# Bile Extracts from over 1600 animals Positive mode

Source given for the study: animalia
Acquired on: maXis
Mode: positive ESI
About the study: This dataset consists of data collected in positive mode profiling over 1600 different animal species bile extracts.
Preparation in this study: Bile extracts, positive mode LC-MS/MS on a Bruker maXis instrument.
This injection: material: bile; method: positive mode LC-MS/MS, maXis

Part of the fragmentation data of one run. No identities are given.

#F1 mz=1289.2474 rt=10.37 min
151.033;4%
284.994;4%
299.062;4%
359.034;10%
541.128;12%
746.915;3%
837.177;5%
1123.002;3%
1225.284;4%
1285.266;27%
1286.167;12%
1286.263;56%
1286.923;5%
1287.267;89%
1289.246;100%

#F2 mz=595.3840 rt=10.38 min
593.513;65%
595.384;100%

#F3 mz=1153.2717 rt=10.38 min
167.057;6%
168.036;1%
221.085;4%
225.047;4%
239.090;7%
240.094;5%
241.090;4%
299.063;3%
301.068;2%
313.097;2%
355.074;5%
356.069;2%
357.054;2%
360.034;3%
416.038;3%
419.005;2%
534.972;2%
551.016;1%
552.921;1%
565.072;1%
685.990;1%
743.989;2%
759.021;2%
778.038;1%
809.490;3%
1151.106;3%
1151.280;21%
1153.268;100%

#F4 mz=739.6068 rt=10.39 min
120.963;1%
223.077;1%
239.063;1%
299.066;1%
301.214;2%
359.029;2%
485.279;2%
500.396;1%
572.484;2%
599.425;1%
599.510;4%
600.509;1%
601.528;2%
603.542;2%
605.454;1%
605.520;2%
668.507;1%
669.528;6%
670.543;2%
672.555;2%
672.592;4%
674.591;2%
678.580;2%
678.626;2%
679.615;6%
737.503;2%
737.576;4%
739.610;100%

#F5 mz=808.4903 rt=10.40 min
158.964;8%
167.978;18%
184.043;7%
185.995;9%
208.033;8%
208.110;6%
248.061;8%
301.214;11%
373.215;24%
487.200;14%
509.202;6%
552.241;8%
553.195;8%
553.259;8%
605.478;6%
643.517;8%
669.539;9%
672.542;7%
672.617;15%
673.595;6%
674.595;10%
675.612;8%
679.605;6%
741.510;12%
766.463;6%
806.597;7%
806.651;8%
808.487;100%

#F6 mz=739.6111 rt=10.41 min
123.121;1%
263.240;1%
299.063;2%
301.221;2%
588.522;1%
599.485;2%
602.557;2%
605.525;5%
669.470;4%
669.535;4%
670.523;5%
671.585;2%
672.538;2%
672.596;7%
673.531;2%
673.613;2%
674.510;1%
674.607;6%
678.567;2%
678.610;4%
679.602;4%
680.627;2%
734.469;1%
736.597;1%
737.470;2%
737.521;4%
737.585;14%
739.614;100%

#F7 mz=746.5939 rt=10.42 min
109.097;3%
164.014;4%
197.079;13%
213.117;4%
491.340;15%
492.346;7%
551.499;5%
573.496;3%
675.606;4%
678.607;100%
679.443;3%
679.609;51%
680.614;11%
700.574;5%
743.505;4%
743.584;7%
744.583;5%

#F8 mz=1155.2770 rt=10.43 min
226.959;3%
239.094;4%
1151.298;5%
1152.270;9%
1152.321;6%
1153.038;6%
1153.090;5%
1153.274;100%
1155.273;94%

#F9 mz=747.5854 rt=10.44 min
197.079;12%
491.339;19%
492.333;7%
493.349;3%
551.475;3%
573.490;3%
678.444;5%
678.604;100%
679.517;7%
679.609;51%
680.601;9%
681.562;4%
681.620;5%
700.564;5%
700.602;4%
701.573;3%
744.606;4%
745.571;3%
747.581;71%

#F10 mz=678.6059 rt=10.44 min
159.122;5%
167.049;5%
205.124;7%
225.041;10%
239.044;5%
257.131;5%
282.271;7%
359.025;11%
401.381;6%
531.375;5%
546.955;5%
607.551;5%
674.607;7%
675.633;10%
676.621;5%
676.726;8%
676.777;12%
678.603;100%

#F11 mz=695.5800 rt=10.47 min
164.006;2%
260.988;1%
596.577;1%
625.536;1%
627.468;1%
651.459;1%
674.501;1%
692.127;3%
692.181;4%
692.584;1%
693.150;3%
693.439;1%
693.504;2%
693.552;3%
695.579;100%

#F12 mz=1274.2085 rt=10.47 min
140.063;3%
146.117;3%
239.096;6%
241.100;5%
355.070;6%
357.049;3%
429.089;3%
820.978;7%
1040.995;3%
1129.925;3%
1271.070;4%
1271.229;17%
1272.057;5%
1272.209;30%
1274.217;100%

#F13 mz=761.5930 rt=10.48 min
105.070;5%
120.963;8%
146.000;4%
164.008;11%
211.096;25%
227.142;5%
264.259;4%
491.334;5%
505.347;22%
551.508;7%
573.485;5%
599.502;5%
619.471;4%
621.482;14%
622.464;4%
623.444;6%
623.499;32%
624.471;5%
624.502;6%
678.587;4%
695.547;6%
719.459;6%
757.589;6%
758.545;5%
758.598;6%
759.474;5%
759.522;6%
761.588;100%

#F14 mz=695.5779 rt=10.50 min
313.083;1%
692.164;2%
693.154;6%
693.309;1%
693.463;2%
693.563;12%
695.578;100%

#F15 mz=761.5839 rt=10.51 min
95.083;9%
109.101;7%
120.968;10%
164.005;24%
211.096;37%
313.277;6%
483.328;6%
491.344;6%
505.344;11%
506.350;11%
573.461;7%
574.491;7%
599.479;12%
600.489;8%
621.486;20%
622.493;11%
623.506;45%
624.498;15%
625.522;7%
691.546;8%
695.567;33%
696.563;17%
719.465;6%
757.598;6%
758.556;6%
759.564;15%
759.614;6%
761.594;100%

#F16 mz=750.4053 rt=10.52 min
491.322;3%
616.562;37%
617.518;7%
617.563;15%
678.505;3%
678.605;11%
679.549;3%
679.609;7%
683.440;4%
693.342;5%
709.376;100%
710.382;47%
711.376;49%
712.379;15%
713.377;4%
747.565;19%
748.484;4%
748.576;9%

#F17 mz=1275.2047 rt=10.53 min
167.060;4%
225.022;4%
239.088;5%
240.104;7%
314.098;4%
355.055;5%
359.026;5%
415.050;5%
923.124;3%
954.967;3%
968.995;3%
1137.257;4%
1138.222;3%
1139.264;5%
1271.215;14%
1271.985;4%
1272.206;22%
1272.361;4%
1272.864;7%
1272.975;7%
1273.077;11%
1273.214;100%
1275.199;97%

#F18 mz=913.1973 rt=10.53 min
158.964;10%
223.064;8%
224.056;5%
225.046;8%
226.940;10%
285.004;7%
299.063;20%
300.061;12%
301.062;8%
302.054;4%
355.069;25%
356.072;17%
357.065;17%
358.060;10%
359.033;16%
360.021;6%
361.028;6%
371.095;8%
372.072;5%
372.104;6%
373.093;16%
374.082;4%
375.078;5%
429.089;6%
430.092;5%
431.094;4%
642.587;4%
913.190;100%

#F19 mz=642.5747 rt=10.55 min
111.040;2%
231.111;3%
264.266;18%
282.276;8%
331.156;2%
406.294;2%
639.256;3%
639.401;44%
639.497;2%
640.273;2%
640.407;57%
642.571;100%

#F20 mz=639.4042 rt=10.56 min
111.037;1%
246.101;1%
264.275;1%
551.347;1%
553.297;1%
575.467;1%
636.494;1%
637.117;2%
637.385;2%
637.433;1%
637.546;6%
639.402;100%

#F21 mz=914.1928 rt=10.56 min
223.063;6%
224.061;9%
225.061;7%
226.060;5%
226.952;16%
285.005;8%
294.927;5%
299.036;5%
299.067;10%
300.057;7%
301.056;19%
355.064;14%
356.046;5%
357.059;16%
358.058;6%
359.013;5%
360.053;5%
361.025;7%
371.087;7%
372.092;8%
373.079;7%
374.082;8%
375.069;7%
431.082;8%
642.581;9%
911.666;5%
912.666;7%
914.192;100%

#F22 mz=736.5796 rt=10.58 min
668.463;8%
668.591;100%
669.594;49%
670.604;17%
733.547;5%
734.544;3%
734.567;3%

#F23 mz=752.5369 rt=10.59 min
217.004;7%
235.006;4%
236.013;4%
273.182;4%
339.317;4%
355.059;4%
499.267;4%
545.370;4%
616.383;4%
616.561;100%
617.476;9%
617.557;52%
618.527;5%
618.565;11%
668.588;12%
669.591;6%
683.427;6%
684.427;4%
684.604;5%
709.377;34%
710.375;19%
711.225;4%
711.309;4%
711.377;20%
712.379;13%
713.375;4%
748.577;6%
750.591;4%

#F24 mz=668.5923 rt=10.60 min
668.341;1%
668.591;100%

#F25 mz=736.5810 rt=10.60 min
668.468;5%
668.592;100%
669.598;47%
670.589;11%
733.557;4%

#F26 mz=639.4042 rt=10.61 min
112.054;1%
159.111;1%
492.443;1%
553.272;1%
637.386;4%
637.436;2%
637.528;6%
639.409;100%

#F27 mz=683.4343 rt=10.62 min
167.054;15%
223.059;4%
225.044;18%
239.095;21%
240.075;3%
285.004;7%
299.065;14%
341.020;3%
342.993;3%
355.067;14%
356.063;5%
359.025;37%
360.002;6%
360.031;12%
361.014;4%
418.992;3%
419.998;3%
420.997;3%
429.087;22%
430.087;7%
431.090;3%
616.457;5%
616.562;54%
617.493;7%
617.565;22%
618.563;3%
681.559;4%
683.432;100%

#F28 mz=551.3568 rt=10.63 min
130.088;1%
155.067;2%
156.073;1%
171.070;1%
188.062;1%
199.090;3%
264.258;2%
303.122;1%
408.378;1%
425.116;1%
425.209;2%
465.188;1%
465.237;1%
518.451;1%
548.621;1%
549.434;1%
549.488;2%
551.356;100%

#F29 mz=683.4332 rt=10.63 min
149.046;3%
167.028;3%
167.056;15%
168.054;3%
223.065;6%
225.041;23%
239.094;16%
285.012;9%
286.015;3%
299.061;9%
303.022;7%
341.018;5%
355.071;19%
356.061;4%
357.070;7%
359.028;42%
360.028;15%
361.006;8%
361.033;10%
418.999;8%
429.089;16%
430.093;7%
431.083;6%
616.452;4%
616.565;44%
617.569;20%
681.547;6%
683.433;100%

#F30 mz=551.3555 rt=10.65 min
141.061;1%
162.009;1%
171.056;1%
199.085;2%
223.076;1%
264.268;2%
265.281;1%
293.284;1%
298.352;3%
303.127;1%
425.218;2%
465.223;2%
466.248;1%
548.583;1%
549.291;1%
549.472;2%
551.355;100%

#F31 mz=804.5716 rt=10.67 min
185.983;4%
415.216;4%
668.368;4%
668.433;5%
668.596;100%
669.484;5%
669.604;41%
670.594;11%
801.635;7%

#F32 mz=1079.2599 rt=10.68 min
158.966;5%
226.950;21%
294.938;8%
299.068;12%
300.058;4%
303.019;8%
355.041;7%
355.073;19%
356.072;15%
357.065;15%
359.029;9%
360.052;7%
361.000;5%
371.088;6%
372.098;7%
373.092;8%
374.088;4%
375.084;10%
376.075;6%
430.080;8%
431.092;7%
446.114;5%
808.470;8%
809.469;5%
1077.049;9%
1077.156;22%
1077.257;100%
1079.260;94%

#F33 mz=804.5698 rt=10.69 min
167.978;4%
487.209;4%
552.240;6%
668.590;100%
669.487;5%
669.593;44%
670.590;9%
802.619;3%

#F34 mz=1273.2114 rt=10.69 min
167.055;5%
225.036;4%
239.095;17%
608.985;5%
797.176;4%
863.888;4%
1135.212;4%
1135.274;7%
1137.269;4%
1138.182;4%
1138.264;5%
1213.217;4%
1271.007;4%
1271.223;41%
1273.218;100%

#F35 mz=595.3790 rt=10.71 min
107.066;1%
107.085;1%
120.988;1%
155.067;1%
171.060;3%
177.016;1%
183.097;2%
243.120;2%
252.267;4%
264.267;29%
265.269;5%
271.149;1%
282.275;8%
299.054;2%
312.318;1%
313.342;1%
331.181;1%
355.067;2%
470.235;1%
509.258;2%
593.403;1%
593.508;2%
595.378;100%

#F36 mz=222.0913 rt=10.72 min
105.030;54%
106.032;11%
116.048;6%
137.131;5%
168.095;5%
180.090;6%
194.100;5%
204.029;5%
204.080;29%
205.085;9%
222.089;100%

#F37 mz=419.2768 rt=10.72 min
110.061;4%
123.089;5%
135.112;4%
146.977;5%
171.068;6%
204.995;4%
213.007;5%
293.143;3%
332.159;4%
417.410;6%
419.275;100%

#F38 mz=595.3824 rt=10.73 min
158.940;1%
167.063;2%
171.067;2%
199.093;1%
223.052;1%
226.961;1%
232.199;1%
233.092;1%
243.120;2%
252.265;5%
264.263;19%
265.272;3%
282.250;2%
282.284;5%
355.051;1%
359.032;1%
460.973;1%
509.279;1%
593.356;1%
593.460;3%
593.509;4%
595.379;100%

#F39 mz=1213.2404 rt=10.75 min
149.045;5%
167.060;5%
221.084;4%
239.090;11%
241.104;4%
299.077;6%
358.069;3%
360.011;5%
668.587;3%
670.838;3%
685.010;4%
742.992;4%
906.998;3%
1075.240;11%
1075.286;11%
1076.302;8%
1077.209;6%
1077.284;17%
1078.210;9%
1078.283;9%
1079.276;7%
1080.280;7%
1211.152;5%
1211.256;31%
1213.243;100%

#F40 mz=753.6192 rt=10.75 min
184.080;4%
184.100;4%
221.069;4%
280.163;4%
291.136;3%
299.102;4%
352.074;4%
616.564;24%
617.580;10%
618.579;4%
619.431;6%
619.519;33%
620.501;8%
683.459;6%
686.613;55%
687.620;16%
688.553;5%
688.618;6%
709.387;11%
710.403;8%
711.392;7%
712.367;4%
749.582;4%
751.527;5%
753.622;100%

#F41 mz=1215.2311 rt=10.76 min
118.085;5%
150.042;3%
167.048;4%
216.912;4%
226.920;3%
239.073;3%
239.094;5%
303.079;4%
317.059;3%
371.121;3%
418.023;3%
418.999;4%
429.078;3%
480.957;3%
1076.292;9%
1077.277;9%
1078.197;5%
1078.283;5%
1079.273;7%
1079.337;3%
1080.293;7%
1211.247;10%
1212.254;18%
1212.847;3%
1212.982;8%
1213.077;16%
1213.237;91%
1215.238;100%

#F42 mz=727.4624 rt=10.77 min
107.080;3%
158.976;3%
269.994;3%
299.022;4%
322.243;3%
359.023;7%
361.007;4%
361.041;4%
473.305;3%
502.326;3%
658.572;3%
660.599;6%
668.509;3%
668.598;3%
669.619;6%
685.397;8%
685.442;11%
686.411;4%
696.692;3%
707.541;3%
725.447;3%
725.542;4%
725.578;6%
727.458;100%

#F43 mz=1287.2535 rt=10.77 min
167.057;7%
223.058;7%
239.095;22%
355.081;9%
356.065;9%
358.078;7%
359.059;8%
372.109;5%
420.985;8%
467.041;5%
594.874;5%
822.019;5%
925.112;6%
966.058;6%
1053.098;6%
1070.123;6%
1284.257;6%
1285.206;20%
1285.279;41%
1287.249;100%

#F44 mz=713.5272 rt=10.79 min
329.194;3%
329.243;5%
642.574;4%
643.527;3%
643.595;3%
645.355;4%
645.542;100%
646.437;8%
646.538;36%
647.555;13%
709.517;6%
709.546;6%
709.596;12%
710.400;4%
710.522;14%
710.601;22%
711.436;8%
711.484;4%
711.610;11%

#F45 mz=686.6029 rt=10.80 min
149.049;5%
167.050;6%
225.045;11%
226.036;4%
227.033;4%
239.097;15%
240.095;4%
241.099;3%
285.006;3%
299.067;11%
300.017;3%
303.018;4%
355.066;15%
356.039;3%
356.074;4%
357.072;5%
358.984;5%
359.028;20%
360.020;8%
361.018;5%
419.983;3%
429.091;5%
616.565;11%
619.525;14%
620.531;6%
683.430;63%
684.431;37%
686.609;100%

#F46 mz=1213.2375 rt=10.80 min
118.087;5%
135.021;5%
169.053;6%
225.015;6%
239.092;11%
240.027;4%
241.089;12%
297.107;4%
299.053;10%
358.067;8%
358.910;5%
430.098;5%
549.022;6%
563.072;4%
671.966;5%
686.003;6%
808.481;7%
1075.198;7%
1075.298;10%
1076.280;13%
1077.272;19%
1078.222;9%
1078.281;10%
1079.300;5%
1080.217;5%
1080.279;4%
1211.239;30%
1213.228;100%

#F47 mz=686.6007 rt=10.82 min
167.057;11%
225.044;9%
239.093;9%
240.097;3%
285.020;2%
295.107;3%
299.056;4%
300.070;4%
301.066;2%
303.019;2%
304.016;3%
355.074;5%
359.026;14%
360.025;9%
361.028;6%
418.995;4%
429.047;2%
429.090;3%
430.089;4%
616.567;9%
617.498;2%
619.520;6%
620.529;6%
683.320;2%
683.432;38%
684.221;2%
684.438;23%
686.602;100%

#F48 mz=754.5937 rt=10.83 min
616.557;4%
617.554;4%
619.534;5%
686.389;4%
686.479;8%
686.604;100%
687.606;47%
688.473;5%
688.617;79%
689.482;4%
689.625;25%
690.608;4%

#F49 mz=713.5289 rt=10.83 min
158.961;6%
327.232;5%
329.217;9%
331.188;5%
351.248;5%
371.208;5%
478.276;5%
642.579;11%
643.539;8%
644.593;10%
645.405;10%
645.543;100%
646.277;9%
646.552;37%
647.550;17%
709.572;25%
710.474;5%
710.597;56%
711.588;26%

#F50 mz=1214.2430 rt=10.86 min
239.098;6%
241.091;5%
415.038;5%
893.016;5%
1075.297;8%
1076.286;5%
1077.241;5%
1077.298;8%
1079.300;7%
1211.162;5%
1211.243;19%
1212.272;24%
1214.239;100%

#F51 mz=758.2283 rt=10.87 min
167.056;41%
168.058;7%
225.046;32%
239.095;52%
240.096;12%
281.052;10%
285.010;7%
299.063;100%
300.062;30%
301.061;12%
344.974;11%
355.072;26%
356.066;12%
359.028;58%
360.030;18%
361.030;8%
415.036;28%
416.034;8%
417.039;10%
429.090;22%
430.091;9%
503.104;13%
504.109;8%
686.607;10%
687.612;11%
688.624;27%
689.631;15%
692.618;10%
